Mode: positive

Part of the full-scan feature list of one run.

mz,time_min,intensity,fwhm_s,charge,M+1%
465.245,14.14,4.9e1,4,-,-
619.446,14.15,1.1e1,5,-,-
186.971,14.16,3.5e1,4,-,-
145.947,14.16,3.1e1,4,-,-
182.956,14.16,4.1e1,6,-,-
141.952,14.16,3.5e1,5,-,-
241.883,14.16,2.3e1,6,-,-
478.418,14.16,1.7e1,7,-,-
568.571,14.16,1.5e1,7,-,-
145.952,14.17,3.2e1,38,-,-
110.014,14.17,2.4e1,7,-,-
443.329,14.17,1.7e1,5,-,-
113.965,14.17,1.6e1,6,-,-
562.519,14.17,1.3e1,5,-,-
447.239,14.18,6.3e1,6,-,-
536.168,14.18,1.0e1,4,-,-
428.400,14.19,1.3e1,3,-,-
554.549,14.19,1.3e1,6,-,-
518.451,14.19,1.0e1,9,-,-
538.516,14.20,2.1e1,10,-,-
506.244,14.20,1.8e1,4,-,-
101.504,14.20,1.6e1,15,-,-
506.461,14.20,1.3e1,3,-,-
117.957,14.20,1.1e1,9,-,-
158.956,14.21,2.2e1,7,-,-
541.172,14.21,1.2e1,4,-,-
588.538,14.21,1.0e1,3,-,-
466.425,14.21,2.4e1,5,-,-
100.011,14.21,1.7e1,4,-,-
590.543,14.21,1.6e1,5,-,-
462.392,14.21,9.1e0,6,-,-
128.949,14.21,8.1e0,6,-,-
143.956,14.22,6.6e1,28,-,-
311.254,14.22,2.5e1,6,-,-
468.425,14.22,1.0e1,4,-,-
161.964,14.22,8.1e0,5,-,-
184.978,14.23,6.2e1,10,-,-
115.964,14.23,2.2e1,7,-,-
243.882,14.24,5.4e1,6,-,-
454.432,14.24,1.6e1,9,-,-
140.949,14.24,1.2e1,9,-,-
602.555,14.25,1.0e1,4,-,-
551.536,14.25,9.1e0,4,-,-
223.979,14.27,2.5e1,4,-,-
618.589,14.27,1.3e1,6,-,-
581.576,14.27,1.1e1,4,-,-
451.387,14.27,9.1e0,4,-,-
141.979,14.27,3.9e1,3,-,-
113.011,14.27,3.4e1,47,-,-
158.962,14.27,2.1e1,7,-,-
606.581,14.27,1.3e1,6,-,-
140.991,14.28,4.7e1,40,-,-
492.439,14.28,2.0e1,5,-,-
448.244,14.28,1.9e1,5,-,-
566.553,14.28,1.5e1,7,-,-
154.962,14.28,1.4e1,7,-,-
113.960,14.28,1.3e1,5,-,-
644.588,14.28,1.3e1,4,-,-
143.064,14.28,1.2e1,7,-,-
650.650,14.28,1.1e1,5,-,-
646.585,14.28,8.1e0,7,-,-
184.981,14.29,6.5e1,18,-,-
245.874,14.29,2.8e1,6,-,-
270.090,14.29,1.6e1,5,-,-
244.880,14.29,1.3e1,5,-,-
467.424,14.29,8.1e0,7,-,-
144.972,14.30,1.5e1,6,-,-
540.175,14.30,1.0e1,5,-,-
157.079,14.31,2.5e1,19,-,-
490.427,14.31,1.2e1,5,-,-
570.442,14.31,1.1e1,7,-,-
623.607,14.31,9.0e0,3,-,-
185.996,14.31,8.8e0,6,-,-
144.979,14.32,1.4e1,4,-,-
616.571,14.32,1.4e1,5,-,-
608.587,14.32,1.4e1,4,-,-
576.538,14.32,1.4e1,4,-,-
355.281,14.32,1.4e1,5,-,-
624.618,14.32,1.0e1,4,-,-
652.645,14.32,8.9e0,5,-,-
153.953,14.32,9.1e0,7,-,-
146.978,14.32,9.1e0,4,-,-
182.957,14.33,4.3e1,3,-,-
531.363,14.34,2.2e1,3,-,-
100.011,14.34,2.2e1,3,-,-
110.014,14.34,2.1e1,12,-,-
538.529,14.34,1.9e1,6,-,-
562.521,14.34,1.5e1,5,-,-
634.624,14.34,1.5e1,6,-,-
662.632,14.34,1.5e1,4,-,-
524.503,14.34,1.3e1,8,-,-
688.657,14.34,8.1e0,4,-,-
426.396,14.35,9.2e0,4,-,-
541.188,14.36,2.7e1,4,-,-
553.540,14.36,9.9e0,6,-,-
114.010,14.36,8.2e0,10,-,-
497.482,14.36,8.1e0,6,-,-
492.444,14.37,1.7e1,3,-,-
245.877,14.38,2.4e1,7,-,-
554.562,14.38,1.7e1,5,-,-
512.504,14.38,1.2e1,5,-,-
243.877,14.38,4.7e1,4,-,-
142.984,14.38,2.5e1,3,-,-
506.467,14.38,2.4e1,5,-,-
484.471,14.38,1.7e1,13,-,-
497.482,14.38,8.1e0,6,-,-
186.977,14.39,3.2e1,4,-,-
480.445,14.39,2.5e1,8,-,-
570.578,14.39,1.1e1,6,-,-
115.964,14.40,2.5e1,4,-,-
590.538,14.40,1.5e1,4,-,-
502.425,14.40,1.2e1,6,-,-
530.441,14.41,1.2e1,4,-,-
456.460,14.41,9.7e0,4,-,-
541.180,14.42,1.6e1,3,-,-
469.437,14.42,8.1e0,5,-,-
592.554,14.43,2.2e1,3,-,-
608.601,14.43,2.0e1,5,-,-
270.086,14.43,2.0e1,5,-,-
600.537,14.43,1.4e1,3,-,-
186.972,14.43,2.6e1,7,-,-
660.622,14.43,1.2e1,7,-,-
625.649,14.43,8.1e0,6,-,-
157.075,14.44,2.7e1,4,-,-
158.955,14.44,1.3e1,8,-,-
672.598,14.44,8.1e0,4,-,-
634.624,14.45,1.5e1,4,-,-
243.879,14.46,4.8e1,11,-,-
594.570,14.46,2.5e1,4,-,-
399.300,14.46,2.3e1,3,-,-
355.272,14.46,2.1e1,7,-,-
576.533,14.46,1.9e1,4,-,-
143.066,14.46,1.8e1,6,-,-
117.957,14.47,1.0e1,7,-,-
512.500,14.48,1.7e1,4,-,-
634.614,14.48,1.6e1,7,-,-
656.588,14.48,1.3e1,4,-,-
161.968,14.48,8.1e0,4,-,-
578.544,14.49,3.3e1,6,-,-
145.949,14.49,2.7e1,13,-,-
508.472,14.49,2.5e1,8,-,-
554.559,14.49,1.7e1,5,-,-
101.504,14.49,1.3e1,4,-,-
644.591,14.49,1.3e1,4,-,-
751.502,14.49,1.0e1,5,-,-
145.954,14.49,3.2e1,5,-,-
115.964,14.49,2.4e1,7,-,-
157.083,14.49,1.9e1,3,-,-
567.562,14.49,1.4e1,3,-,-
544.470,14.49,1.1e1,3,-,-
654.648,14.49,1.1e1,4,-,-
647.616,14.49,8.1e0,6,-,-
622.615,14.50,2.2e1,6,-,-
588.532,14.50,1.7e1,4,-,-
676.652,14.50,1.3e1,5,-,-
142.987,14.51,2.3e1,4,-,-
636.636,14.51,1.4e1,3,-,-
138.969,14.51,1.4e1,4,-,-
440.418,14.51,1.3e1,4,-,-
556.548,14.51,1.1e1,4,-,-
138.977,14.52,1.9e1,9,-,-
648.617,14.52,1.6e1,4,-,-
553.523,14.52,1.2e1,3,-,-
480.442,14.53,2.7e1,5,-,-
223.983,14.53,2.7e1,10,-,-
532.475,14.53,1.7e1,7,-,-
495.445,14.53,1.2e1,3,-,-
492.445,14.54,2.8e1,7,1,39
604.557,14.54,1.7e1,4,-,-
101.506,14.54,1.4e1,5,-,-
616.563,14.54,1.4e1,4,-,-
101.007,14.54,1.2e1,15,-,-
542.551,14.54,1.0e1,5,-,-
637.630,14.54,9.1e0,4,-,-
385.311,14.54,8.1e0,2,-,-
482.460,14.54,2.7e1,5,-,-
538.520,14.54,2.0e1,5,-,-
539.177,14.56,3.0e1,17,1,33
536.509,14.56,2.2e1,7,-,-
562.518,14.56,1.6e1,4,-,-
636.629,14.57,2.0e1,2,-,-
165.985,14.58,1.9e1,10,-,-
112.512,14.59,3.8e1,13,-,-
186.972,14.59,3.0e1,3,-,-
541.180,14.59,2.8e1,3,-,-
478.435,14.59,2.2e1,3,-,-
115.960,14.59,2.0e1,11,-,-
649.636,14.59,1.1e1,4,-,-
679.675,14.59,8.1e0,5,-,-
143.958,14.60,6.1e1,7,-,-
456.445,14.60,1.5e1,4,-,-
512.496,14.60,1.3e1,4,-,-
497.476,14.60,1.2e1,4,-,-
661.626,14.60,9.1e0,4,-,-
595.593,14.60,8.6e0,3,-,-
184.978,14.60,5.8e1,7,-,-
311.251,14.60,4.6e1,14,-,-
142.985,14.60,2.1e1,3,-,-
648.615,14.60,1.9e1,8,-,-
241.883,14.60,1.8e1,6,-,-
143.065,14.60,1.5e1,4,-,-
117.961,14.60,1.4e1,9,-,-
450.390,14.60,1.2e1,4,-,-
182.961,14.61,4.2e1,8,-,-
554.543,14.61,2.6e1,4,-,-
618.581,14.61,2.4e1,10,-,-
630.585,14.61,1.7e1,5,-,-
626.627,14.61,8.1e0,3,-,-
536.499,14.62,2.5e1,3,-,-
521.490,14.62,1.1e1,6,-,-
560.497,14.63,1.9e1,3,-,-
495.461,14.63,1.8e1,3,-,-
464.404,14.63,1.8e1,12,-,-
440.432,14.63,1.0e1,5,-,-
100.952,14.63,9.4e0,5,-,-
606.587,14.64,3.2e1,4,-,-
506.459,14.64,2.6e1,11,-,-
552.538,14.64,2.4e1,5,-,-
115.962,14.64,2.3e1,12,-,-
602.541,14.64,2.0e1,12,-,-
589.555,14.64,1.2e1,4,-,-
479.419,14.64,9.1e0,3,-,-
256.256,14.65,3.8e1,4,-,-
448.249,14.65,3.0e1,6,-,-
647.610,14.65,1.2e1,3,-,-
507.249,14.65,3.7e1,7,-,-
506.246,14.65,2.8e1,7,-,-
607.578,14.65,1.7e1,5,-,-
523.491,14.65,1.5e1,4,-,-
659.607,14.65,1.4e1,2,-,-
507.469,14.65,1.3e1,6,-,-
608.576,14.66,2.7e1,5,-,-
576.532,14.66,2.5e1,5,-,-
548.490,14.66,2.2e1,7,-,-
456.444,14.66,2.2e1,3,-,-
588.536,14.66,2.0e1,5,-,-
549.504,14.66,1.8e1,6,-,-
443.319,14.66,1.6e1,8,-,-
141.981,14.67,4.5e1,8,-,-
492.436,14.67,3.0e1,7,-,-
186.974,14.67,3.0e1,9,-,-
550.521,14.67,2.6e1,6,-,-
143.061,14.67,1.5e1,3,-,-
672.629,14.67,1.4e1,4,-,-
245.873,14.68,2.5e1,3,-,-
466.245,14.68,2.4e1,7,-,-
637.297,14.69,6.0e1,5,-,-
507.259,14.69,3.4e1,5,-,-
313.897,14.69,1.4e1,3,-,-
508.474,14.70,3.8e1,7,-,-
145.955,14.70,2.7e1,3,-,-
644.596,14.70,1.8e1,3,-,-
617.583,14.70,1.2e1,6,-,-
597.605,14.70,1.0e1,6,-,-
154.959,14.70,1.0e1,9,-,-
578.548,14.71,3.1e1,7,1,45
223.980,14.71,2.8e1,4,-,-
270.088,14.71,2.4e1,13,-,-
610.616,14.71,2.3e1,9,-,-
606.575,14.71,2.3e1,5,-,-
448.247,14.71,2.2e1,10,-,-
593.572,14.71,1.5e1,3,-,-
702.663,14.71,1.4e1,4,-,-
138.970,14.71,1.2e1,4,-,-
513.489,14.71,8.1e0,4,-,-
675.651,14.71,8.1e0,5,-,-
243.879,14.71,5.7e1,6,-,-
111.519,14.71,4.4e1,7,-,-
313.268,14.71,3.6e1,5,-,-
443.328,14.71,1.8e1,3,-,-
544.471,14.71,1.5e1,7,-,-
639.091,14.71,1.4e1,6,-,-
527.213,14.72,1.9e1,12,-,-
422.358,14.72,1.2e1,4,-,-
426.389,14.72,8.1e0,4,-,-
594.587,14.73,3.1e1,3,-,-
524.503,14.73,2.5e1,4,-,-
540.543,14.73,2.3e1,4,-,-
100.008,14.73,2.2e1,14,-,-
101.505,14.73,1.6e1,4,-,-
442.425,14.73,1.5e1,4,-,-
542.442,14.73,1.1e1,5,-,-
158.953,14.73,1.0e1,8,-,-
636.615,14.74,2.7e1,4,-,-
101.005,14.74,1.1e1,9,-,-
178.985,14.74,1.1e1,8,-,-
157.082,14.75,3.3e1,7,-,-
604.572,14.75,2.8e1,4,-,-
521.471,14.75,1.1e1,3,-,-
618.586,14.76,3.6e1,5,-,-
492.445,14.76,3.6e1,6,-,-
496.482,14.76,3.1e1,5,-,-
144.974,14.76,2.4e1,3,-,-
481.451,14.76,1.6e1,8,-,-
658.603,14.76,1.5e1,4,-,-
509.465,14.76,1.5e1,3,-,-
256.915,14.76,1.1e1,5,-,-
519.453,14.76,1.1e1,3,-,-
714.676,14.76,9.1e0,4,-,-
243.883,14.77,5.7e1,4,-,-
141.977,14.77,5.7e1,6,-,-
634.618,14.77,2.5e1,3,-,-
575.523,14.77,1.5e1,3,-,-
258.896,14.77,1.2e1,4,-,-
428.396,14.77,1.2e1,5,-,-
469.442,14.77,9.1e0,3,-,-
313.260,14.78,4.7e1,9,-,-
539.177,14.78,2.9e1,4,-,-
662.641,14.78,2.4e1,6,-,-
504.447,14.78,2.2e1,10,-,-
145.952,14.79,2.7e1,5,-,-
624.623,14.79,2.5e1,7,-,-
520.474,14.80,4.4e1,15,-,-
608.592,14.80,3.5e1,4,-,-
540.529,14.80,3.3e1,12,-,-
466.436,14.80,2.4e1,8,-,-
101.502,14.80,9.1e0,7,-,-
550.522,14.81,3.0e1,4,-,-
610.606,14.81,2.4e1,7,-,-
673.602,14.81,1.1e1,5,-,-
482.452,14.82,3.3e1,5,-,-
101.069,14.82,2.7e1,27,-,-
570.475,14.82,1.8e1,3,-,-
676.663,14.82,1.7e1,5,-,-
567.551,14.82,1.7e1,9,-,-
450.377,14.82,1.0e1,5,-,-
101.010,14.82,1.0e1,3,-,-
596.599,14.82,2.8e1,5,-,-
498.490,14.82,2.5e1,10,-,-
530.462,14.82,2.2e1,6,-,-
523.499,14.82,1.8e1,2,-,-
158.958,14.82,1.5e1,8,-,-
659.623,14.82,1.5e1,8,-,-
558.500,14.82,1.4e1,3,-,-
186.978,14.83,2.9e1,3,-,-
616.557,14.83,2.6e1,8,-,-
284.910,14.83,2.3e1,4,-,-
576.523,14.83,2.2e1,5,-,-
611.611,14.83,2.0e1,3,-,-
507.460,14.83,1.8e1,7,-,-
440.419,14.83,1.1e1,5,-,-
223.982,14.84,3.6e1,8,-,-
454.426,14.84,2.0e1,5,-,-
243.879,14.85,5.8e1,4,-,-
588.534,14.85,2.7e1,4,-,-
311.254,14.85,2.3e1,5,-,-
478.425,14.85,2.0e1,9,-,-
688.640,14.85,1.3e1,5,-,-
481.441,14.85,1.2e1,5,-,-
927.230,14.85,8.1e0,4,-,-
672.611,14.86,1.9e1,5,-,-
143.064,14.86,1.5e1,10,-,-
585.479,14.86,8.3e0,3,-,-
141.981,14.87,6.5e1,5,-,-
606.582,14.87,4.5e1,7,-,-
494.457,14.87,4.2e1,20,-,-
241.881,14.87,2.2e1,8,-,-
656.602,14.87,1.7e1,7,-,-
591.548,14.87,1.7e1,5,-,-
113.962,14.87,1.0e1,6,-,-
506.464,14.87,3.8e1,9,-,-
539.190,14.87,2.8e1,3,-,-
521.483,14.87,2.3e1,3,-,-
565.528,14.87,2.1e1,6,-,-
456.441,14.87,1.8e1,6,-,-
270.094,14.87,1.8e1,7,-,-
605.560,14.87,1.8e1,4,-,-
572.493,14.87,1.6e1,3,-,-
706.685,14.87,1.2e1,6,-,-
146.973,14.87,1.0e1,4,-,-
568.570,14.88,4.0e1,5,-,-
648.619,14.88,3.3e1,3,-,-
492.449,14.88,3.1e1,10,-,-
554.546,14.88,3.0e1,4,-,-
466.417,14.88,2.9e1,5,-,-
553.548,14.88,2.0e1,6,-,-
101.507,14.88,1.4e1,5,-,-
657.596,14.88,1.1e1,6,-,-
282.274,14.89,3.3e1,6,-,-
157.078,14.89,2.7e1,5,-,-
579.548,14.89,1.9e1,5,-,-
538.518,14.90,4.2e1,3,-,-
577.541,14.90,1.9e1,4,-,-
143.066,14.90,1.4e1,4,-,-
566.558,14.91,4.3e1,3,-,-
574.523,14.91,3.2e1,10,-,-
614.546,14.91,2.7e1,8,-,-
549.503,14.91,2.7e1,5,-,-
506.251,14.91,2.2e1,8,-,-
494.469,14.92,4.5e1,9,-,-
620.599,14.92,4.2e1,5,-,-
602.549,14.92,3.3e1,5,-,-
676.656,14.92,2.8e1,4,-,-
539.513,14.92,1.9e1,5,-,-
454.435,14.92,1.9e1,3,-,-
185.984,14.92,9.9e0,4,-,-
536.498,14.93,5.7e1,14,-,-
145.954,14.93,3.1e1,7,-,-
565.546,14.93,2.0e1,8,-,-
156.986,14.93,1.5e1,3,-,-
